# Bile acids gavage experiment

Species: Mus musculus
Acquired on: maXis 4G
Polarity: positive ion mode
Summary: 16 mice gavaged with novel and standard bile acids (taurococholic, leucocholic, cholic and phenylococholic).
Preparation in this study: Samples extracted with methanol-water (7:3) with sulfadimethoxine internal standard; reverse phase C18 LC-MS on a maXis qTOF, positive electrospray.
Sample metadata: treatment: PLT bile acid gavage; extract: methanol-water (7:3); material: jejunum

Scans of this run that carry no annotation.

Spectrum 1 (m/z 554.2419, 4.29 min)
110.0764 <36>, 126.0243 <30>, 129.1035 <26>, 148.0040 <25>, 161.1371 <24>, 175.1177 <23>, 183.1457 <33>, 201.1202 <25>
211.1407 <30>, 217.1344 <25>, 227.1040 <37>, 335.2362 <32>, 337.2478 <24>, 506.2191 <28>, 516.2144 <35>, 518.2250 <70>
519.2263 <25>, 524.2295 <22>, 534.2175 <101>, 535.2300 <33>, 536.2326 <241>, 537.2372 <86>, 538.2520 <56>, 544.7346 <24>
552.2255 <721>, 554.2416 <1000>

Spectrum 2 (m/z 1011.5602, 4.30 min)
337.2503 <46>, 460.2520 <163>, 461.2553 <42>, 462.2654 <552>, 463.2691 <94>, 464.2804 <466>, 465.2763 <55>, 478.2585 <279>
479.2601 <78>, 480.2768 <664>, 481.2812 <111>, 482.2903 <91>, 496.2703 <1000>, 497.2752 <261>, 498.2863 <428>, 499.2912 <83>
500.3007 <36>, 514.2840 <167>, 515.2938 <32>, 516.3004 <138>

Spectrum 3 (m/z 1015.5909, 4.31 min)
337.2491 <75>, 460.2481 <54>, 462.2654 <1000>, 463.2692 <355>, 464.2783 <354>, 465.2849 <90>, 478.2614 <136>, 479.2617 <36>
480.2766 <918>, 481.2794 <280>, 482.2819 <88>, 483.2873 <32>, 496.2706 <205>, 497.2743 <62>, 498.2860 <742>, 499.2889 <208>
500.2907 <71>, 514.2817 <60>, 516.2953 <319>, 517.3014 <104>, 1015.6011 <30>

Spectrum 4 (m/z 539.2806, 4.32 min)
148.0057 <1000>, 150.0061 <34>, 209.1298 <39>, 213.1634 <43>, 319.2402 <36>, 337.2480 <90>, 359.2324 <43>, 377.2408 <57>
395.2516 <205>, 396.2573 <36>, 411.2496 <89>, 412.2528 <31>, 413.2668 <207>, 414.2650 <65>, 462.2700 <53>, 484.2440 <277>
485.2481 <145>, 486.2452 <75>, 502.2113 <35>, 502.2565 <193>, 503.2619 <90>, 520.2672 <146>, 521.2677 <48>

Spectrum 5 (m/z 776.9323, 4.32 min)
337.2522 <135>, 338.2574 <33>, 462.2644 <1000>, 463.2664 <387>, 464.2727 <165>, 465.2722 <36>, 478.2630 <40>, 480.2746 <689>
481.2793 <219>, 482.2768 <79>, 496.2688 <37>, 498.2850 <545>, 499.2862 <225>, 500.2856 <60>, 516.2971 <305>, 517.2980 <110>
518.2968 <33>, 520.2711 <39>, 522.2825 <36>, 538.2793 <283>, 539.2825 <107>

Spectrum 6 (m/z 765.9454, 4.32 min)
337.2520 <140>, 338.2589 <33>, 460.2524 <43>, 462.2669 <1000>, 463.2687 <335>, 464.2791 <236>, 465.2769 <61>, 478.2614 <56>
480.2758 <769>, 481.2780 <211>, 482.2822 <72>, 483.2775 <30>, 496.2732 <44>, 498.2866 <642>, 499.2925 <183>, 500.2902 <55>
514.2791 <32>, 516.2975 <354>, 517.2978 <112>, 518.2989 <38>, 538.2752 <46>

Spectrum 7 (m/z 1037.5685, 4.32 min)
337.2436 <51>, 462.2645 <438>, 463.2708 <349>, 464.2729 <174>, 465.2676 <44>, 465.2860 <57>, 478.2548 <75>, 480.2181 <42>
480.2766 <528>, 481.2773 <352>, 482.2812 <219>, 496.2737 <48>, 498.2865 <1000>, 499.2912 <669>, 500.2872 <534>, 501.2929 <135>
514.2852 <48>, 516.2978 <948>, 517.2991 <638>, 518.3006 <508>, 519.3017 <124>, 520.3101 <53>, 533.3268 <89>, 536.2713 <70>
538.2786 <511>, 539.2829 <191>, 540.2916 <66>, 1013.5857 <48>, 1015.5942 <155>, 1016.6030 <83>, 1031.5898 <379>, 1032.5952 <370>
1033.5966 <918>, 1034.5973 <659>, 1035.5996 <332>, 1037.5762 <107>

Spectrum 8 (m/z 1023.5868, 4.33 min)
337.2588 <33>, 441.2173 <36>, 460.2559 <38>, 462.2657 <492>, 463.2666 <135>, 464.2769 <125>, 478.2562 <51>, 480.2735 <477>
481.2746 <256>, 482.2895 <75>, 496.2743 <148>, 497.2650 <53>, 498.2885 <830>, 499.2923 <323>, 500.2955 <128>, 514.2769 <137>
515.2980 <36>, 516.1972 <42>, 516.2980 <1000>, 517.2531 <52>, 517.3010 <342>, 518.3060 <103>, 522.2927 <40>, 538.2788 <135>
539.2794 <45>, 1007.5146 <63>, 1008.5106 <33>, 1011.5484 <68>, 1012.5667 <58>, 1013.5906 <86>, 1014.5806 <33>, 1015.6048 <330>
1016.5895 <223>, 1017.6044 <149>, 1018.6151 <66>, 1019.6223 <33>

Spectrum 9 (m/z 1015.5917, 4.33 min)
337.2491 <85>, 462.2643 <1000>, 463.2684 <328>, 464.2704 <143>, 478.2563 <32>, 480.2762 <788>, 481.2789 <190>, 482.2809 <72>
498.2848 <671>, 499.2878 <223>, 500.2924 <49>, 516.2971 <288>, 517.3007 <86>, 518.2982 <32>, 1015.6036 <35>

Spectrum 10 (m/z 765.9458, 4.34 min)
337.2491 <101>, 338.2597 <32>, 462.2651 <1000>, 463.2701 <327>, 464.2749 <193>, 465.2736 <30>, 480.2755 <569>, 481.2826 <176>
482.2870 <132>, 498.2888 <564>, 499.2871 <171>, 500.2949 <75>, 501.2904 <35>, 516.2991 <382>, 517.2972 <105>

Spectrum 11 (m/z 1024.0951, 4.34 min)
204.0829 <35>, 277.2065 <36>, 337.2573 <40>, 462.2645 <483>, 463.2672 <83>, 464.2809 <89>, 478.2572 <52>, 480.2785 <622>
481.2761 <222>, 496.2827 <42>, 498.2323 <51>, 498.2867 <1000>, 499.2854 <161>, 500.2905 <148>, 514.2830 <60>, 516.2988 <920>
517.3036 <226>, 518.2943 <143>, 533.3319 <44>, 538.2834 <57>, 548.2104 <33>, 552.3002 <31>, 764.3239 <34>, 861.7734 <31>
1007.5117 <66>, 1008.5319 <48>, 1011.5540 <42>, 1014.6050 <36>, 1015.5892 <274>, 1016.5965 <212>, 1017.5982 <102>, 1018.5984 <60>
1019.5425 <37>, 1020.5679 <41>

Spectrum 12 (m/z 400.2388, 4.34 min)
86.1031 <83>, 103.0533 <49>, 112.0900 <53>, 116.0764 <79>, 120.0839 <798>, 128.0965 <53>, 129.1050 <79>, 140.0801 <78>
143.1195 <1000>, 144.1219 <169>, 157.0993 <302>, 167.0887 <101>, 170.0406 <51>, 171.1149 <241>, 173.1329 <184>, 175.1212 <77>
185.0912 <355>, 186.0986 <61>, 201.1334 <62>, 212.1393 <66>, 217.1319 <98>, 219.1523 <114>, 227.1129 <61>, 240.1388 <59>
251.1521 <63>, 254.1585 <95>, 255.1409 <132>, 256.1480 <116>, 272.1751 <136>, 280.1662 <64>, 296.1698 <85>, 298.1775 <54>
314.1541 <77>, 329.1892 <151>, 332.1587 <64>, 392.7373 <150>

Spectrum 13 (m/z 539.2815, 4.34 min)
120.0865 <32>, 126.0249 <32>, 148.0060 <1000>, 150.0028 <36>, 228.1408 <37>, 337.2519 <102>, 338.2642 <46>, 359.2370 <56>
377.2415 <74>, 395.2542 <197>, 396.2494 <55>, 413.2642 <224>, 414.2686 <59>, 462.2657 <53>, 463.2631 <44>, 464.2705 <39>
484.2458 <279>, 485.2542 <122>, 486.2383 <32>, 500.2094 <34>, 502.2541 <153>, 503.2611 <91>, 520.2620 <101>, 521.2677 <38>
539.2823 <38>

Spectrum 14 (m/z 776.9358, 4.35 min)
337.2516 <88>, 338.2531 <37>, 462.2659 <1000>, 463.2683 <336>, 464.2697 <103>, 480.2761 <649>, 481.2790 <215>, 482.2774 <64>
498.2874 <658>, 499.2893 <198>, 500.2863 <71>, 516.2974 <327>, 517.3013 <115>, 518.3008 <35>, 538.2789 <39>

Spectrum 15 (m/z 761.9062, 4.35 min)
337.2444 <120>, 338.2554 <31>, 357.2157 <47>, 462.2641 <1000>, 463.2675 <292>, 464.2733 <166>, 465.2830 <33>, 480.2708 <513>
481.2757 <102>, 482.2935 <31>, 498.2859 <335>, 499.2941 <60>, 516.2991 <105>

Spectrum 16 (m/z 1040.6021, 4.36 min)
462.2653 <270>, 463.2675 <67>, 464.2746 <63>, 480.2742 <412>, 481.2780 <176>, 482.2725 <59>, 498.2862 <724>, 499.2856 <145>
500.2839 <73>, 501.2847 <32>, 516.2948 <663>, 517.3018 <119>, 518.2878 <68>, 533.3224 <195>, 534.3204 <61>, 538.2750 <332>
539.2770 <91>, 540.2748 <67>, 1031.5892 <1000>, 1032.5975 <542>, 1033.5979 <196>, 1034.5916 <81>, 1036.5804 <56>, 1036.6224 <46>

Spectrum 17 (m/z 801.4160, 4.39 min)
86.1029 <55>, 126.0293 <33>, 129.0717 <33>, 229.1591 <38>, 247.1196 <31>, 337.2530 <96>, 338.2544 <36>, 413.2695 <37>
462.2644 <1000>, 463.2232 <45>, 463.2731 <265>, 465.2542 <51>, 480.2765 <470>, 481.2779 <151>, 482.2597 <39>, 498.2892 <373>
499.2878 <127>, 500.2773 <32>, 516.2941 <276>, 517.3113 <48>, 518.2957 <58>, 520.2812 <34>, 538.2803 <134>, 539.2724 <36>
542.7857 <36>, 552.2009 <34>, 554.2591 <33>, 570.2021 <46>, 571.3170 <34>, 571.4022 <41>, 629.3323 <44>

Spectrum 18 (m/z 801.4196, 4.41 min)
227.1373 <33>, 229.1566 <31>, 337.2503 <184>, 338.2701 <36>, 413.2657 <35>, 462.2662 <1000>, 463.2691 <324>, 464.2673 <116>
465.2787 <32>, 480.2742 <458>, 481.2782 <125>, 482.2723 <42>, 498.2886 <642>, 499.2865 <273>, 500.2956 <58>, 516.3008 <297>
517.2881 <82>, 519.2925 <62>, 520.2687 <42>, 533.3367 <39>, 534.1963 <38>, 537.7839 <52>, 538.2806 <197>, 539.2829 <61>
540.2880 <53>, 554.2512 <31>, 623.3613 <33>, 690.8607 <35>

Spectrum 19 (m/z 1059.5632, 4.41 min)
337.1614 <64>, 337.2342 <81>, 462.2626 <516>, 463.2672 <149>, 464.2523 <186>, 480.2745 <808>, 481.2870 <213>, 482.2671 <63>
498.2830 <622>, 499.2970 <388>, 500.2804 <100>, 501.2845 <77>, 516.3003 <1000>, 517.3026 <275>, 518.3152 <108>, 521.2651 <62>
533.3182 <143>, 534.3241 <92>, 538.2761 <529>, 539.3030 <164>, 540.2863 <145>, 542.3454 <60>, 560.2599 <61>, 794.9482 <68>
1031.5950 <517>, 1032.5206 <91>, 1032.6135 <416>, 1033.6082 <146>, 1051.5533 <137>, 1052.5461 <64>, 1053.5663 <245>, 1054.5670 <77>
1055.5042 <72>, 1055.5680 <199>, 1056.5793 <133>, 1057.5928 <77>

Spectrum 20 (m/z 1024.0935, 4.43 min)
154.0624 <66>, 337.2374 <57>, 462.2659 <455>, 463.2729 <138>, 464.2630 <116>, 480.2768 <956>, 481.2949 <193>, 489.2993 <61>
498.2866 <1000>, 499.2899 <158>, 500.2865 <66>, 506.3000 <68>, 507.2436 <75>, 507.2821 <79>, 513.2211 <67>, 514.1855 <56>
516.2939 <851>, 517.3010 <351>, 518.2845 <130>, 519.1553 <59>, 520.2614 <56>, 522.2984 <54>, 538.2802 <161>, 960.5630 <54>
972.5193 <65>, 1004.5411 <58>, 1012.5258 <134>, 1015.6044 <146>, 1016.5978 <358>, 1017.5746 <131>, 1018.6303 <83>, 1021.9858 <59>

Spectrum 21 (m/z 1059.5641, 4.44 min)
300.1821 <47>, 462.2665 <557>, 463.2610 <216>, 464.2769 <119>, 480.2736 <1000>, 481.2796 <257>, 482.2779 <111>, 498.2865 <739>
499.1859 <48>, 499.2878 <291>, 500.2886 <129>, 516.2944 <740>, 517.3008 <316>, 518.3083 <93>, 519.3090 <57>, 533.3392 <61>
538.2791 <561>, 539.2912 <200>, 540.2706 <77>, 543.3484 <48>, 803.9058 <53>, 804.9826 <46>, 892.7410 <46>, 1031.5836 <530>
1032.5966 <332>, 1033.5942 <212>, 1034.6033 <67>, 1043.5553 <71>, 1051.5358 <63>, 1053.5746 <80>, 1054.5895 <98>, 1055.5822 <304>
1056.5515 <89>, 1056.5946 <53>, 1057.5420 <53>, 1057.6000 <95>

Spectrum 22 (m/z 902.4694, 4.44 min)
108.0176 <63>, 171.1516 <51>, 177.0612 <45>, 226.1168 <95>, 248.0627 <56>, 248.1123 <52>, 337.2525 <84>, 341.1781 <49>
357.2079 <1000>, 358.2133 <294>, 385.1758 <55>, 388.0838 <53>, 389.2153 <47>, 431.2111 <56>, 462.2670 <478>, 463.2766 <98>
464.2676 <116>, 470.3063 <128>, 480.2787 <235>, 481.2790 <100>, 498.2453 <66>, 498.2865 <300>, 499.2951 <68>, 500.2885 <75>
516.2822 <114>, 518.2969 <98>, 538.2807 <104>, 581.7573 <55>, 601.3368 <45>, 617.2984 <46>, 639.2524 <48>, 836.9206 <52>
900.4617 <43>

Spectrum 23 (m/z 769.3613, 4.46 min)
229.1557 <56>, 319.2422 <44>, 337.2511 <212>, 462.2655 <1000>, 463.2684 <223>, 464.2790 <45>, 480.2732 <292>, 481.2791 <34>
498.2862 <109>, 593.3295 <35>

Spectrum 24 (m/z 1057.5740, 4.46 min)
207.0719 <35>, 413.2628 <39>, 462.2625 <332>, 463.2723 <124>, 464.2734 <65>, 465.2655 <40>, 480.2789 <414>, 481.2793 <104>
482.2769 <79>, 498.2865 <605>, 499.2873 <136>, 500.2845 <138>, 516.2982 <695>, 517.3009 <156>, 518.2949 <57>, 520.2639 <42>
533.3217 <79>, 534.3293 <36>, 538.2803 <1000>, 539.2831 <339>, 540.2885 <204>, 541.2814 <100>, 560.2690 <52>, 570.3217 <38>
577.3240 <35>, 886.1583 <42>, 1031.5867 <405>, 1032.5824 <215>, 1033.5896 <115>, 1034.6147 <44>, 1036.4907 <37>, 1050.5416 <42>
1053.5704 <620>, 1054.5654 <554>, 1055.5790 <387>, 1057.5779 <155>

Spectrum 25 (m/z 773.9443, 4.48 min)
337.2526 <98>, 462.2657 <1000>, 463.2686 <321>, 464.2685 <84>, 480.2761 <704>, 481.2790 <207>, 482.2766 <56>, 498.2855 <649>
499.2885 <164>, 500.2870 <57>, 516.2957 <283>, 517.3027 <92>, 518.2960 <40>

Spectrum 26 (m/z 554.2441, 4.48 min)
86.1011 <9>, 148.0011 <8>, 155.0823 <7>, 170.0635 <6>, 175.1258 <5>, 187.1436 <8>, 211.1430 <29>, 213.1598 <6>
217.1287 <6>, 229.1541 <8>, 253.1088 <5>, 324.2206 <6>, 337.2510 <12>, 338.2518 <7>, 393.2859 <5>, 399.2071 <5>
463.2589 <6>, 484.2541 <9>, 500.2120 <12>, 501.2199 <5>, 502.2526 <8>, 516.1794 <7>, 518.2200 <19>, 519.2222 <8>
520.2220 <9>, 536.2318 <98>, 537.2283 <34>, 538.2522 <7>, 554.2440 <1000>

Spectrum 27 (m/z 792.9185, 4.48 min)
337.2498 <116>, 338.2490 <46>, 462.1910 <30>, 462.2670 <1000>, 463.2663 <229>, 464.2715 <112>, 480.2774 <562>, 481.2773 <153>
482.2772 <55>, 498.2844 <431>, 499.2944 <170>, 500.2872 <35>, 516.2971 <252>, 517.2984 <79>, 520.2738 <39>, 533.3248 <58>
534.3365 <36>, 538.2794 <349>, 539.2802 <81>, 540.2739 <35>, 554.2465 <33>

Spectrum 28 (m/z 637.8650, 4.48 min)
120.0802 <90>, 156.0828 <50>, 159.0916 <56>, 175.1198 <120>, 199.1430 <104>, 199.1812 <485>, 200.1518 <80>, 200.1846 <65>
226.1130 <49>, 227.1743 <1000>, 228.1759 <103>, 244.1674 <111>, 295.2223 <44>, 314.1654 <44>, 326.2428 <499>, 328.2484 <62>
346.1931 <49>, 352.1673 <73>, 362.2078 <103>, 376.2275 <72>, 415.2139 <50>, 425.3087 <132>, 426.3159 <71>, 444.2902 <66>
447.2809 <48>, 462.2697 <142>, 463.2754 <125>, 464.2601 <76>, 476.2957 <58>, 481.2329 <60>, 498.2807 <54>, 520.2559 <52>
525.2830 <85>, 589.3770 <51>, 597.3207 <45>, 637.8613 <67>

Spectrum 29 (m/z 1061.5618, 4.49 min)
116.0704 <68>, 462.2632 <577>, 463.2615 <157>, 464.2668 <62>, 480.2743 <525>, 481.2791 <141>, 482.2668 <61>, 498.2852 <1000>
499.2897 <408>, 500.2901 <219>, 501.2799 <78>, 516.2972 <637>, 517.3022 <219>, 518.3139 <122>, 533.3254 <355>, 534.3259 <78>
538.2768 <395>, 539.2825 <101>, 540.2833 <100>, 541.2664 <77>, 543.3463 <61>, 544.3546 <65>, 547.3244 <154>, 576.3394 <128>
1015.5943 <84>, 1031.5924 <414>, 1032.5897 <395>, 1033.5852 <147>, 1033.6333 <136>, 1034.6022 <111>, 1051.5146 <78>, 1053.5485 <212>
1054.5604 <115>, 1055.5900 <74>, 1056.6301 <74>, 1061.5574 <82>

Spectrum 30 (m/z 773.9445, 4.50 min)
337.2492 <100>, 462.2643 <1000>, 463.2689 <254>, 464.2707 <87>, 480.2749 <653>, 481.2782 <194>, 482.2774 <65>, 498.2862 <541>
499.2890 <176>, 500.2898 <48>, 516.2968 <303>, 517.2991 <104>

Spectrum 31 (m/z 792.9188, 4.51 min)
126.0252 <40>, 337.2533 <129>, 338.2605 <44>, 462.2646 <1000>, 463.2676 <415>, 464.2629 <106>, 480.2762 <562>, 481.2774 <180>
482.2789 <56>, 498.2867 <471>, 499.2874 <156>, 500.2935 <34>, 516.3005 <185>, 517.3016 <106>, 518.2997 <42>, 520.2689 <39>
533.3288 <58>, 538.2786 <380>, 539.2810 <105>, 540.2731 <33>, 554.2469 <34>, 560.2631 <33>

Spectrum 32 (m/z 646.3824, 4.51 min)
86.1005 <56>, 150.1364 <62>, 164.1074 <73>, 196.0536 <62>, 199.1467 <59>, 213.1617 <76>, 215.1380 <1000>, 216.1379 <64>
227.1273 <56>, 227.1777 <137>, 244.1325 <56>, 264.1515 <67>, 286.1710 <133>, 298.1480 <55>, 310.1721 <67>, 319.2332 <62>
344.2137 <58>, 354.2566 <58>, 381.2488 <75>, 385.2034 <56>, 387.1653 <66>, 423.1840 <57>, 451.2256 <69>, 462.2672 <416>
463.2752 <225>, 464.2634 <121>, 480.2762 <165>, 485.2977 <65>, 487.2127 <54>, 491.2227 <59>, 498.2908 <101>, 514.2634 <56>
554.2177 <115>, 554.2690 <172>, 572.2759 <70>, 644.3640 <62>

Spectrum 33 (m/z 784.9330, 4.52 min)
337.2508 <93>, 338.2504 <35>, 413.2616 <38>, 462.2660 <703>, 463.2702 <204>, 464.2733 <58>, 480.2764 <441>, 481.2792 <135>
482.2758 <38>, 498.2870 <479>, 499.2849 <146>, 500.2817 <33>, 516.2991 <194>, 517.3088 <41>, 520.2650 <93>, 538.2784 <1000>
539.2823 <289>, 540.2814 <75>

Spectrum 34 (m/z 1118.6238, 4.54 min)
147.0437 <32>, 191.1136 <31>, 207.0641 <30>, 385.1281 <30>, 385.1841 <28>, 418.2199 <38>, 462.2167 <29>, 462.2635 <130>
463.2652 <55>, 480.2709 <92>, 481.2818 <61>, 498.2845 <210>, 499.2932 <105>, 516.2928 <157>, 517.2919 <42>, 518.3068 <55>
531.2507 <124>, 532.2579 <54>, 533.3220 <57>, 538.2858 <68>, 540.2552 <34>, 603.3574 <39>, 604.3328 <71>, 617.3656 <82>
648.4156 <28>, 687.3868 <31>, 694.3112 <29>, 715.4349 <36>, 967.8231 <33>, 1015.6257 <29>, 1031.5968 <86>, 1032.5618 <42>
1053.5709 <38>, 1075.5410 <29>, 1118.6274 <1000>

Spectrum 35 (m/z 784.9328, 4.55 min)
337.2504 <85>, 413.2621 <44>, 458.2429 <43>, 462.2662 <705>, 463.2688 <256>, 464.2730 <68>, 480.2757 <492>, 481.2798 <146>
482.2819 <54>, 498.2860 <459>, 499.2909 <137>, 516.2946 <197>, 517.3032 <81>, 518.2998 <38>, 520.2713 <82>, 521.2708 <34>
538.2780 <1000>, 539.2819 <310>, 540.2803 <135>, 571.3250 <55>

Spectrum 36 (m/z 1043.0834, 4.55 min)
263.1408 <74>, 264.1436 <43>, 338.2586 <69>, 462.2666 <503>, 463.2672 <236>, 464.2806 <77>, 480.2748 <724>, 481.2847 <190>
482.2767 <115>, 498.2866 <824>, 499.2946 <379>, 500.2803 <88>, 501.2990 <51>, 516.2946 <855>, 517.2947 <322>, 518.3006 <103>
523.2863 <115>, 524.2918 <120>, 533.3217 <135>, 534.3246 <57>, 535.3177 <45>, 538.2798 <665>, 539.2816 <230>, 540.2821 <122>
795.4025 <46>, 1013.5694 <65>, 1015.6013 <86>, 1016.5826 <69>, 1016.6216 <76>, 1031.5909 <941>, 1032.5022 <65>, 1032.5923 <1000>
1033.5110 <68>, 1033.5845 <409>, 1034.5968 <215>, 1036.5951 <66>

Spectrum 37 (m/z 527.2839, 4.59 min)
126.0240 <71>, 148.0046 <149>, 161.1377 <73>, 185.1619 <59>, 208.0646 <103>, 213.1631 <89>, 233.1564 <69>, 241.1553 <59>
284.1901 <76>, 318.1611 <74>, 319.2379 <164>, 337.2491 <348>, 338.2545 <151>, 339.2587 <66>, 373.1790 <68>, 395.2527 <186>
396.2514 <103>, 413.2550 <155>, 414.2663 <63>, 444.2537 <60>, 462.2668 <1000>, 463.2664 <404>, 464.2759 <347>, 465.2761 <57>
474.2428 <126>, 474.7462 <68>, 480.2730 <137>, 481.2742 <156>, 484.2480 <296>, 486.2372 <79>, 498.2873 <63>, 502.2547 <170>
503.2576 <77>, 520.2671 <532>, 521.2759 <119>, 522.2639 <99>

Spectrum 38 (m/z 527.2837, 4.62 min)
126.0231 <121>, 129.1068 <70>, 148.0064 <145>, 159.0935 <70>, 159.1148 <49>, 175.1514 <47>, 199.1454 <43>, 208.0648 <57>
213.1606 <56>, 227.1410 <39>, 237.1585 <43>, 284.1964 <40>, 319.2420 <62>, 337.2497 <475>, 338.2544 <89>, 395.2522 <132>
396.2689 <46>, 413.2631 <220>, 414.2840 <41>, 462.2649 <1000>, 463.2670 <271>, 464.2810 <229>, 465.2888 <84>, 466.3011 <43>
474.2400 <88>, 480.2777 <293>, 481.2825 <72>, 483.2439 <51>, 484.2379 <146>, 485.2518 <52>, 499.2927 <59>, 502.2554 <185>
503.2434 <58>, 518.2296 <57>, 520.2709 <323>, 521.2686 <134>

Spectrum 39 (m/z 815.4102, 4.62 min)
101.0774 <75>, 215.1333 <71>, 229.1540 <73>, 307.2505 <78>, 337.2505 <112>, 338.2519 <89>, 413.2667 <83>, 442.2701 <189>
443.2596 <80>, 462.2646 <1000>, 463.2758 <251>, 464.2768 <104>, 480.2787 <544>, 481.2829 <158>, 498.2916 <429>, 499.2808 <125>
500.2852 <98>, 504.2834 <94>, 516.2980 <257>, 517.3078 <89>, 520.2635 <168>, 521.2712 <128>, 538.2793 <959>, 539.2827 <282>
540.2615 <140>, 554.2405 <123>, 556.2664 <76>, 576.2604 <76>, 588.3752 <88>, 593.3149 <117>, 594.3256 <157>, 733.3962 <72>
749.3403 <84>, 793.8801 <89>, 803.3692 <89>, 812.9095 <87>

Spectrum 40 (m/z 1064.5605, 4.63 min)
462.2604 <865>, 463.2693 <188>, 464.2801 <68>, 480.2793 <672>, 481.2846 <291>, 482.2859 <91>, 496.2740 <73>, 498.2859 <1000>
499.2937 <429>, 500.2800 <76>, 516.2913 <771>, 517.2986 <186>, 520.2658 <108>, 533.3204 <287>, 534.3370 <114>, 535.3394 <87>
538.2812 <469>, 539.2869 <214>, 540.2762 <80>, 547.3595 <80>, 561.2561 <85>, 577.3449 <72>, 1031.5953 <553>, 1032.6018 <497>
1033.5864 <224>, 1051.5336 <380>, 1052.5217 <93>, 1053.5740 <393>, 1054.5757 <386>, 1055.5527 <74>, 1055.5963 <118>, 1061.5660 <153>
1062.0317 <70>, 1062.0956 <116>, 1062.5515 <157>, 1063.0101 <102>
